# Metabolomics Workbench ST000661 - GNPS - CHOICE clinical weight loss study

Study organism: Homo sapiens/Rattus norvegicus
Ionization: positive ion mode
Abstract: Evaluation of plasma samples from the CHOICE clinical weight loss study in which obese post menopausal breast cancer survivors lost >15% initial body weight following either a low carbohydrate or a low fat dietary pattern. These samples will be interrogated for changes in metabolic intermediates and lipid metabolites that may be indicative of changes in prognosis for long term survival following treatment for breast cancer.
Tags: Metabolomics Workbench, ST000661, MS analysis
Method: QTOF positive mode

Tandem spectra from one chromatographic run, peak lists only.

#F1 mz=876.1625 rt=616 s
Strong, above 50% of base peak at m/z 858.757, 602.516, 601.512, 578.517, 577.510, 576.503, 575.497.
Medium, 15-50% at m/z 604.529, 603.528, 600.508, 580.526, 579.524, 574.492.
Weak, below 15% at m/z 873.021, 858.821, 857.752, 619.537, 605.557, 605.532, 601.588, 599.517, 599.497, 573.482, 341.300, 340.288, 339.285, 338.275, 337.273, 319.263, 314.270, 313.277, 263.236, 262.224, 243.210, 135.116, 121.102.

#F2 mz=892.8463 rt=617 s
Strong, above 50% of base peak at m/z 892.844.
Medium, 15-50% at m/z 612.606.
Weak, below 15% at m/z 889.925, 875.762, 874.862, 874.826, 857.709, 827.662, 636.619, 619.528, 612.505, 610.600, 610.495, 604.541, 603.531, 603.407, 593.518, 590.508, 588.507, 586.584, 579.530, 577.515, 575.378, 390.372, 368.389, 264.268, 262.253, 250.271.

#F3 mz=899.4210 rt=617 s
Strong, above 50% of base peak at m/z 601.518, 599.503.
Medium, 15-50% at m/z 881.757, 625.516, 603.534, 602.522, 600.506, 575.503.
Weak, below 15% at m/z 882.760, 864.751, 863.750, 627.531, 626.517, 604.536, 599.631, 597.487, 577.517, 576.509, 549.486, 527.482, 525.467, 339.289, 337.274, 319.262, 317.250, 289.255, 265.252, 263.237, 261.221, 247.243, 245.226, 243.210, 163.148, 149.132, 135.118, 121.103.

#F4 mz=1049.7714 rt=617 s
Strong, above 50% of base peak at m/z 1049.765, 195.037.
Medium, 15-50% at m/z 919.741, 903.729.
Weak, below 15% at m/z 989.718, 954.765, 905.756, 891.747, 891.735, 827.709, 116.969.

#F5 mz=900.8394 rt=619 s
Strong, above 50% of base peak at m/z 883.765, 603.526, 602.522, 601.512, 600.505.
Medium, 15-50% at m/z 627.525, 626.521, 605.540, 604.536, 599.501, 579.524, 578.521, 577.510, 576.505.
Weak, below 15% at m/z 897.933, 882.757, 865.754, 629.540, 628.536, 625.516, 598.489, 575.500, 553.505, 552.503, 551.494, 550.489, 341.298, 340.293, 339.290, 338.277, 337.274, 265.252, 264.239, 263.236, 262.225, 261.221.

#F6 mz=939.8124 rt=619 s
Strong, above 50% of base peak at m/z 939.807.
Weak, below 15% at m/z 921.883, 915.737, 854.724, 642.542, 638.521, 618.547, 604.528, 335.255, 59.078, 59.066.

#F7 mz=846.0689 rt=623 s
Strong, above 50% of base peak at m/z 785.666.
Medium, 15-50% at m/z 587.587, 575.500, 574.493, 473.333, 266.274, 265.281.
Weak, below 15% at m/z 549.489, 264.268.

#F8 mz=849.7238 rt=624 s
Strong, above 50% of base peak at m/z 576.506, 575.503.
Medium, 15-50% at m/z 578.521, 577.518, 552.506, 551.503, 550.490, 549.487.
Weak, below 15% at m/z 847.068, 832.745, 604.537, 603.532, 574.683, 548.474, 313.274, 263.236, 239.236.

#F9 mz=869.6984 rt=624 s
Strong, above 50% of base peak at m/z 869.701.
Medium, 15-50% at m/z 853.727, 613.610, 264.269.
Weak, below 15% at m/z 866.124, 851.746, 615.632, 612.611, 605.599, 587.593, 586.595, 573.482, 392.385, 364.358, 265.272, 263.258, 262.251, 236.240.

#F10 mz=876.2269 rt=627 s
Strong, above 50% of base peak at m/z 602.523, 578.522, 576.507.
Medium, 15-50% at m/z 858.763, 601.519, 577.519, 575.504.
Weak, below 15% at m/z 873.016, 840.752, 604.538, 603.535, 600.613, 574.491, 340.293, 339.290, 313.274, 266.257, 265.253, 264.240, 263.237, 239.237, 95.087.

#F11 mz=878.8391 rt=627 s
Strong, above 50% of base peak at m/z 605.532, 604.530, 580.529, 579.519, 578.517, 577.511.
Medium, 15-50% at m/z 861.772, 603.526, 602.522, 581.533, 576.507, 575.504.
Weak, below 15% at m/z 876.075, 875.981, 843.758, 607.542, 606.540, 601.524, 340.294, 339.291, 265.255, 264.240, 263.239, 184.072.

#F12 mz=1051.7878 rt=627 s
Strong, above 50% of base peak at m/z 1051.789, 195.035.
Weak, below 15% at m/z 905.763, 655.572, 602.538, 134.979, 116.967.

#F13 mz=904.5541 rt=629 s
Strong, above 50% of base peak at m/z 603.530, 601.516.
Medium, 15-50% at m/z 883.775, 627.534, 606.546, 605.539, 604.529, 599.501, 577.516.
Weak, below 15% at m/z 900.794, 887.787, 886.790, 886.767, 869.783, 865.762, 630.548, 629.545, 607.552, 604.557, 602.551, 602.519, 599.602, 580.517, 579.530, 575.497, 527.473, 340.293, 339.289, 337.272, 319.265, 289.251, 265.252, 263.234, 247.241, 245.226, 135.117.

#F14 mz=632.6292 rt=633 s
Strong, above 50% of base peak at m/z 632.633.
Medium, 15-50% at m/z 264.269.
Weak, below 15% at m/z 630.690, 630.637, 614.682, 614.620, 602.621, 368.392, 282.279, 252.265, 107.089.

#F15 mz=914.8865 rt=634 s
Strong, above 50% of base peak at m/z 617.548, 615.532, 601.519.
Medium, 15-50% at m/z 897.788, 896.875, 632.632, 627.531, 603.535, 591.534.
Weak, below 15% at m/z 909.788, 879.789, 856.739, 652.660, 650.639, 641.549, 634.651, 629.549, 619.564, 613.521, 612.607, 603.576, 599.500, 589.519, 587.495, 577.521, 573.481, 565.517, 339.289, 289.253, 263.237.

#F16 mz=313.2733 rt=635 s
Strong, above 50% of base peak at m/z 313.274.
Weak, below 15% at m/z 205.081, 149.025, 147.123, 99.133, 91.055, 71.088.

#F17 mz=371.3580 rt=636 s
Strong, above 50% of base peak at m/z 371.357.
Medium, 15-50% at m/z 329.006, 195.036, 116.968.
Weak, below 15% at m/z 355.066, 353.038, 310.998, 275.268, 268.949, 266.999, 261.248, 250.968, 244.213, 234.939, 217.190, 216.189, 203.175, 184.859, 175.147, 163.138, 162.135, 161.131, 161.033, 152.989, 149.129, 148.118, 147.116, 145.100, 136.119, 135.118, 134.980, 134.102, 124.122, 121.098, 109.102, 81.072.

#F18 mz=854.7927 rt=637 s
Strong, above 50% of base peak at m/z 854.796.
Medium, 15-50% at m/z 581.530, 580.526, 579.517, 554.515, 553.508.
Weak, below 15% at m/z 803.645, 609.568, 582.552, 581.556, 578.521, 578.500, 555.517, 552.534, 552.501, 551.523, 551.497, 313.270, 241.242, 222.235, 184.071.

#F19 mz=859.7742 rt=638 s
Strong, above 50% of base peak at m/z 859.770.
Medium, 15-50% at m/z 603.529, 577.518.
Weak, below 15% at m/z 841.777, 764.506, 671.576, 605.558, 579.532, 578.086, 575.509, 529.497, 339.292, 313.273, 265.253, 239.238, 135.118.

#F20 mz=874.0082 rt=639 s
Strong, above 50% of base peak at m/z 600.506, 576.507.
Medium, 15-50% at m/z 870.757, 870.730, 856.744, 603.548, 603.523, 602.511, 599.503, 591.539, 578.530, 576.547, 575.504, 574.490.
Weak, below 15% at m/z 870.795, 855.732, 601.513, 599.533, 577.515, 575.474, 573.506, 573.479, 265.270, 265.254, 264.276, 119.085, 109.103.

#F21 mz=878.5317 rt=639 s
Strong, above 50% of base peak at m/z 604.537, 578.521, 577.517.
Medium, 15-50% at m/z 605.541, 603.531, 579.525.
Weak, below 15% at m/z 876.782, 875.013, 861.792, 861.749, 860.781, 607.595, 607.553, 606.549, 602.666, 602.621, 581.533, 580.531, 577.380, 576.714, 576.501, 575.503, 574.782, 314.278, 313.266, 266.259, 265.249, 239.239, 135.117, 83.088, 81.071.

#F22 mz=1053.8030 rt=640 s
Strong, above 50% of base peak at m/z 1053.797, 195.036.
Weak, below 15% at m/z 1018.879, 993.546, 681.585, 677.555, 605.551, 603.532, 184.074, 116.968.

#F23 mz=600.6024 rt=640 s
Strong, above 50% of base peak at m/z 600.604.
Medium, 15-50% at m/z 252.267, 250.253.
Weak, below 15% at m/z 378.374, 264.264, 250.274, 123.115, 56.049.

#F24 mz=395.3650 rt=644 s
Strong, above 50% of base peak at m/z 395.369.
Medium, 15-50% at m/z 201.045.
Weak, below 15% at m/z 335.049, 325.288, 297.255, 285.253, 255.208, 203.175, 201.159, 195.034, 175.148, 169.036, 163.146, 161.132, 159.119, 158.997, 147.123, 147.116, 140.990, 135.116, 133.098, 123.114, 121.099, 119.087, 107.086, 98.945, 97.103, 83.092, 81.072, 69.073.

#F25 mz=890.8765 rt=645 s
Strong, above 50% of base peak at m/z 603.535, 591.535.
Medium, 15-50% at m/z 617.550, 589.519, 577.519.
Weak, below 15% at m/z 888.000, 873.791, 619.567, 605.549, 593.549, 575.502, 563.501, 339.290, 265.252.

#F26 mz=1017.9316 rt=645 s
Strong, above 50% of base peak at m/z 1017.934.
Medium, 15-50% at m/z 933.792, 369.353.
Weak, below 15% at m/z 999.847, 959.806, 957.736, 933.832, 933.723, 737.742, 737.688, 672.620, 651.557, 649.588, 648.504, 647.585, 627.536, 449.418, 369.383, 243.210, 233.234, 179.178, 161.135, 149.138, 147.120, 135.115.

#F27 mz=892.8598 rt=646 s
Strong, above 50% of base peak at m/z 593.544, 592.539.
Medium, 15-50% at m/z 857.707, 827.659, 619.560, 618.553, 605.544, 604.541, 591.531, 579.525, 578.524, 577.519.
Weak, below 15% at m/z 889.936, 875.792, 875.715, 845.672, 815.615, 697.575, 633.574, 621.581, 618.577, 617.553, 607.553, 606.541, 603.534, 595.567, 594.555, 590.522, 589.514, 575.386, 565.518, 563.500, 549.489, 323.095.

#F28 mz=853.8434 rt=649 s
Strong, above 50% of base peak at m/z 580.538.
Medium, 15-50% at m/z 579.535, 552.506, 551.502.
Weak, below 15% at m/z 851.108, 608.571, 239.238.

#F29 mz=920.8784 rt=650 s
Strong, above 50% of base peak at m/z 605.548, 603.534.
Medium, 15-50% at m/z 631.564, 577.520.
Weak, below 15% at m/z 917.938, 917.884, 887.801, 885.763, 869.792, 860.717, 830.683, 647.576, 646.582, 638.580, 633.587, 632.579, 623.595, 621.568, 620.567, 610.547, 607.560, 604.567, 604.537, 601.663, 579.525, 578.529, 575.500, 341.306, 339.290, 267.271, 265.252, 247.239, 121.102, 60.083, 59.064.

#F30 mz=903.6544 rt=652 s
Strong, above 50% of base peak at m/z 604.539, 603.536.
Medium, 15-50% at m/z 883.770, 605.547.
Weak, below 15% at m/z 883.878, 631.563, 630.557, 630.532, 629.558, 602.523, 601.508, 599.494, 577.549, 577.528, 577.500, 550.517, 550.481, 517.147, 339.304.

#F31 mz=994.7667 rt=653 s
Strong, above 50% of base peak at m/z 994.765, 909.783.
Medium, 15-50% at m/z 977.880, 977.852, 738.695, 625.535.
Weak, below 15% at m/z 867.818, 673.620, 671.587, 649.615, 623.510, 580.540.

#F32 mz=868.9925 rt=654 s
Strong, above 50% of base peak at m/z 581.541, 580.538.
Medium, 15-50% at m/z 579.535.
Weak, below 15% at m/z 866.068, 582.754, 582.554, 578.699, 254.256, 253.253.

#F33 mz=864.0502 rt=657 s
Strong, above 50% of base peak at m/z 590.560, 589.558, 564.544.
Medium, 15-50% at m/z 578.524, 563.542.
Weak, below 15% at m/z 846.859, 846.794, 673.591, 607.594, 604.592, 604.533, 603.533, 591.571, 589.599, 578.548, 577.542, 577.523, 565.554, 565.514, 563.487, 562.540, 308.313, 289.287, 97.102, 95.085, 69.072.

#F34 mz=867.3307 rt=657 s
Strong, above 50% of base peak at m/z 579.536.
Weak, below 15% at m/z 580.539, 577.715.

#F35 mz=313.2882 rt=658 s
Strong, above 50% of base peak at m/z 313.285.
Medium, 15-50% at m/z 205.085, 149.023, 91.057.
Weak, below 15% at m/z 243.210, 189.162, 187.145, 149.038, 65.038.

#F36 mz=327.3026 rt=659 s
Strong, above 50% of base peak at m/z 327.306.
Medium, 15-50% at m/z 257.234, 152.059, 145.107.
Weak, below 15% at m/z 266.992, 95.087, 81.074, 59.068.

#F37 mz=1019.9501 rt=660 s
Strong, above 50% of base peak at m/z 1019.948.
Medium, 15-50% at m/z 369.350.
Weak, below 15% at m/z 959.794, 959.746, 937.814, 923.841, 923.794, 923.768, 737.702, 720.578, 698.620, 368.202, 367.331, 287.269, 243.211, 203.178, 187.147, 175.150, 163.146, 147.117, 135.114.

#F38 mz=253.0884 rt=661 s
Strong, above 50% of base peak at m/z 195.036, 116.969.
Medium, 15-50% at m/z 59.064.
Weak, below 15% at m/z 253.090, 152.990, 134.978, 114.954, 88.939.

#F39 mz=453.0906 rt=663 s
Strong, above 50% of base peak at m/z 259.065.
Medium, 15-50% at m/z 453.093, 217.019.
Weak, below 15% at m/z 259.087, 217.034, 80.955.

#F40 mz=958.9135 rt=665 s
Strong, above 50% of base peak at m/z 661.614, 659.597.
Medium, 15-50% at m/z 685.614, 603.536, 601.520, 575.503.
Weak, below 15% at m/z 955.865, 955.805, 941.854, 687.621, 658.584, 657.582, 633.583, 631.565, 629.546, 605.548, 577.520.
